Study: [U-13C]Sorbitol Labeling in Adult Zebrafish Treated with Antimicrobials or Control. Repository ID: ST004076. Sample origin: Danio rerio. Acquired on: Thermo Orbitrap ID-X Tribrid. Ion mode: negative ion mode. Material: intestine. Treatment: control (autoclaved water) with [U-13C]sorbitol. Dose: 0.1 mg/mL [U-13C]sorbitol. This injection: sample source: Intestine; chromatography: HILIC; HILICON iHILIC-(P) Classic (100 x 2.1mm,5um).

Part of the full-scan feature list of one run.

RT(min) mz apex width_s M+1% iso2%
2.33 462.299 9.4e4 3 - -
2.33 501.290 7.0e4 2 - -
2.33 494.326 5.8e4 2 - -
2.34 187.097 8.5e4 3 - -
2.34 398.190 6.1e4 2 - -
2.35 580.363 3.3e4 6 - -
2.35 143.071 3.2e4 2 - -
2.35 281.248 2.4e4 15 - -
2.35 538.312 2.2e4 3 - -
2.35 205.035 2.1e4 6 - -
2.35 325.129 2.0e4 2 - -
2.35 301.104 2.0e4 2 - -
2.36 582.377 4.1e4 7 - -
2.36 549.289 5.5e4 6 - -
2.36 124.052 2.0e4 4 - -
2.37 159.102 1.6e4 5 - -
2.37 531.379 1.5e4 3 - -
2.38 531.256 5.1e4 6 - -
2.38 185.082 4.7e4 6 - -
2.38 327.233 4.6e4 13 37 -
2.38 264.091 1.2e4 10 - -
2.38 143.108 1.1e4 17 - -
2.38 116.928 1.1e4 16 - -
2.38 99.020 9.2e3 7 - -
2.38 115.040 5.2e4 5 - -
2.38 180.033 3.6e4 4 - -
2.38 284.267 1.4e4 6 - -
2.38 543.300 1.2e4 6 - -
2.38 114.020 8.4e3 6 - -
2.38 311.169 8.0e3 3 - -
2.39 550.292 1.6e4 3 - -
2.40 536.304 1.5e4 2 - -
2.40 530.781 1.1e4 3 - -
2.40 95.951 9.7e3 4 - -
2.40 243.171 6.2e3 2 - -
2.41 335.038 5.0e4 5 - -
2.41 145.050 1.6e4 3 - -
2.41 556.352 9.9e3 5 - -
2.41 568.362 9.5e3 3 - -
2.41 248.096 8.0e3 2 - -
2.42 613.303 2.6e4 9 - -
2.42 339.065 2.3e4 3 - -
2.42 116.072 1.6e4 3 - -
2.42 146.025 1.3e4 6 - -
2.42 314.208 1.2e4 8 - -
2.42 531.383 8.3e3 5 - -
2.42 450.299 7.0e3 5 - -
2.42 128.010 4.6e3 6 - -
2.43 117.056 2.1e4 3 - -
2.43 121.039 1.5e4 5 - -
2.43 417.322 1.3e4 18 - -
2.43 125.900 1.1e4 5 - -
2.43 227.202 7.3e3 5 - -
2.43 128.573 2.1e4 7 - -
2.43 504.310 1.3e4 3 - -
2.43 128.824 8.5e3 5 - -
2.43 219.175 8.0e3 4 - -
2.43 128.822 7.6e3 5 - -
2.43 531.213 6.9e3 3 - -
2.44 130.673 1.8e4 6 - -
2.44 248.973 1.4e4 47 - -
2.44 112.999 1.0e4 4 - -
2.44 135.971 5.6e3 10 - -
2.45 229.155 2.9e4 6 - -
2.45 128.571 2.1e4 7 - -
2.45 330.203 1.7e4 10 - -
2.45 389.291 1.5e4 17 - -
2.45 402.159 1.1e4 5 - -
2.45 151.043 1.0e4 9 - -
2.45 247.028 2.5e4 5 - -
2.45 356.103 5.1e3 3 - -
2.46 295.191 1.3e4 8 - -
2.46 311.169 7.8e3 3 - -
2.46 329.248 6.9e3 5 - -
2.46 261.044 6.7e3 3 - -
2.46 210.041 6.3e3 3 - -
2.46 82.041 5.8e3 4 - -
2.46 253.217 5.1e3 7 - -
2.47 514.303 7.6e4 6 - -
2.47 514.314 3.4e4 7 - -
2.47 514.327 1.6e4 3 - -
2.47 243.009 1.1e4 16 - -
2.47 325.184 7.2e3 9 - -
2.47 147.030 4.2e3 5 - -
2.47 512.269 2.5e4 9 - -
2.47 171.066 1.3e4 10 - -
2.47 145.087 7.1e3 2 - -
2.47 179.035 6.2e3 3 - -
2.47 386.201 4.6e3 4 - -
2.47 179.046 4.3e3 5 - -
2.47 158.939 3.9e3 4 - -
2.47 280.236 3.8e3 4 - -
2.48 199.170 6.7e3 10 - -
2.48 227.103 4.6e3 7 - -
2.49 172.098 3.0e4 7 - -
2.49 217.017 2.0e4 5 - -
2.49 113.000 5.8e3 3 - -
2.49 233.154 5.7e3 11 - -
2.50 85.029 2.3e4 8 - -
2.50 356.171 9.0e3 13 - -
